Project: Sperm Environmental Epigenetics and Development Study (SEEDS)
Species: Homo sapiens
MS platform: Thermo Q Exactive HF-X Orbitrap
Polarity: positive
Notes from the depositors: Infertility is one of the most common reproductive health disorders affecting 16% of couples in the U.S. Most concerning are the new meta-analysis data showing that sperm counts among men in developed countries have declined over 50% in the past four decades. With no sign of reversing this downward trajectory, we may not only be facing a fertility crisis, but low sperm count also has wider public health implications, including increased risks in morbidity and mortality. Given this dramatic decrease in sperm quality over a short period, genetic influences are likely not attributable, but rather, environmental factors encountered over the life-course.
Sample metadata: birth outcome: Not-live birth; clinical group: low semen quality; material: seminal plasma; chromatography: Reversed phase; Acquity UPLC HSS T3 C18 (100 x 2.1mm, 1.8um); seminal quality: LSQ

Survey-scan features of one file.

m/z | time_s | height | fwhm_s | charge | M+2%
351.2152 | 710 | 4.6e6 | 6 | - | -
275.2005 | 710 | 3.6e6 | 8 | - | -
319.2267 | 710 | 2.8e6 | 6 | - | -
163.9767 | 711 | 2.2e7 | 9 | - | -
196.0030 | 711 | 2.2e7 | 9 | - | -
120.9795 | 711 | 1.6e7 | 94 | - | -
134.1176 | 711 | 1.5e7 | 19 | - | -
173.0289 | 711 | 1.3e7 | 223 | - | -
237.1461 | 711 | 2.2e6 | 15 | - | -
172.1697 | 711 | 1.8e6 | 4 | - | -
393.2246 | 711 | 1.7e6 | 8 | - | -
379.2454 | 713 | 8.2e6 | 4 | - | -
329.1722 | 713 | 8.0e6 | 6 | 1 | -
243.1955 | 713 | 7.7e6 | 6 | - | -
303.2317 | 713 | 5.7e6 | 4 | - | -
95.0856 | 713 | 5.5e6 | 6 | - | -
193.1588 | 713 | 4.6e6 | 6 | - | -
175.1482 | 713 | 4.4e6 | 6 | - | -
109.1013 | 713 | 3.9e6 | 6 | - | -
321.2423 | 713 | 3.5e6 | 8 | - | -
211.1693 | 713 | 3.4e6 | 6 | - | -
312.1480 | 713 | 3.3e6 | 6 | - | -
268.1882 | 713 | 3.1e6 | 6 | - | -
339.2529 | 713 | 2.9e6 | 6 | - | -
245.9852 | 713 | 1.4e6 | 205 | - | -
211.1305 | 713 | 1.3e6 | 6 | - | -
123.1169 | 713 | 1.1e6 | 28 | - | -
261.1849 | 713 | 8.4e5 | 6 | - | -
133.1013 | 713 | 8.2e5 | 6 | - | -
353.2322 | 716 | 1.8e6 | 6 | - | -
538.3381 | 716 | 1.4e6 | 11 | 1 | -
301.0752 | 718 | 2.3e6 | 5 | - | -
481.2931 | 718 | 8.5e5 | 20 | - | -
472.3037 | 719 | 2.8e6 | 6 | 1 | -
167.0227 | 719 | 2.6e6 | 466 | - | -
482.2904 | 719 | 2.5e6 | 6 | - | -
374.2018 | 719 | 1.8e6 | 8 | - | -
814.5113 | 719 | 1.5e6 | 11 | 1 | -
289.1798 | 719 | 1.5e6 | 6 | - | -
317.2110 | 721 | 9.8e6 | 8 | - | -
335.2215 | 721 | 7.6e6 | 9 | 1 | -
355.1878 | 721 | 5.8e6 | 6 | 1 | -
299.2004 | 721 | 5.5e6 | 8 | - | -
379.2454 | 721 | 3.5e6 | 5 | - | -
470.2880 | 721 | 2.8e6 | 9 | 1 | -
391.1791 | 721 | 1.6e6 | 6 | - | -
683.4163 | 721 | 8.3e5 | 6 | - | -
723.4091 | 721 | 7.6e5 | 9 | - | -
247.1304 | 722 | 1.2e6 | 6 | - | -
163.9767 | 724 | 2.2e7 | 29 | - | -
196.0030 | 724 | 2.1e7 | 93 | - | -
161.0122 | 724 | 2.5e6 | 329 | - | -
536.3223 | 724 | 2.0e6 | 12 | 1 | -
263.2004 | 724 | 1.7e6 | 5 | - | -
88.9910 | 724 | 8.4e5 | 442 | - | -
177.0184 | 724 | 7.1e5 | 371 | - | -
134.1176 | 725 | 1.5e7 | 35 | - | -
182.0236 | 725 | 1.2e7 | 106 | - | -
183.0805 | 725 | 8.9e6 | 5 | - | -
134.9966 | 725 | 6.6e6 | 31 | - | -
155.0296 | 725 | 4.6e6 | 328 | - | -
331.1877 | 725 | 3.7e6 | 8 | - | -
450.3124 | 725 | 1.9e6 | 9 | - | -
423.2378 | 727 | 9.3e5 | 5 | - | -
389.2559 | 727 | 7.7e5 | 11 | - | -
377.2299 | 728 | 2.3e7 | 6 | 1 | -
484.3061 | 728 | 1.8e7 | 5 | 1 | -
301.2162 | 728 | 7.3e6 | 5 | 1 | -
337.2372 | 728 | 6.5e6 | 5 | - | -
319.2268 | 728 | 6.3e6 | 5 | - | -
277.2164 | 728 | 7.2e5 | 9 | - | -
149.0104 | 730 | 1.8e6 | 12 | - | -
307.1903 | 731 | 2.1e7 | 4 | - | -
281.1899 | 731 | 1.2e7 | 4 | - | -
391.1791 | 731 | 1.1e7 | 4 | - | -
289.2161 | 731 | 7.2e6 | 4 | - | -
189.0911 | 731 | 7.1e6 | 4 | - | -
265.2161 | 731 | 6.4e6 | 4 | - | -
245.1900 | 731 | 5.6e6 | 4 | - | -
397.1962 | 731 | 5.2e6 | 4 | - | -
257.1899 | 731 | 4.7e6 | 4 | - | -
291.1954 | 731 | 4.2e6 | 4 | - | -
91.0543 | 731 | 4.1e6 | 6 | - | -
207.1014 | 731 | 3.1e6 | 4 | - | -
131.0857 | 731 | 2.8e6 | 4 | - | -
848.4956 | 731 | 2.8e6 | 12 | 1 | -
117.0700 | 731 | 2.1e6 | 4 | - | -
275.2005 | 731 | 2.1e6 | 4 | - | -
129.0700 | 731 | 2.1e6 | 4 | - | -
105.0700 | 731 | 2.1e6 | 4 | - | -
161.0962 | 731 | 2.0e6 | 4 | - | -
151.1119 | 731 | 1.6e6 | 7 | - | -
119.0857 | 731 | 1.4e6 | 4 | - | -
94.0414 | 731 | 1.3e6 | 6 | - | -
239.1253 | 731 | 1.2e6 | 10 | - | -
203.1431 | 731 | 1.2e6 | 7 | - | -
149.0963 | 731 | 1.0e6 | 9 | - | -
225.1115 | 731 | 1.0e6 | 10 | - | -
816.5274 | 731 | 1.0e6 | 9 | - | -
167.1068 | 731 | 1.0e6 | 6 | - | -
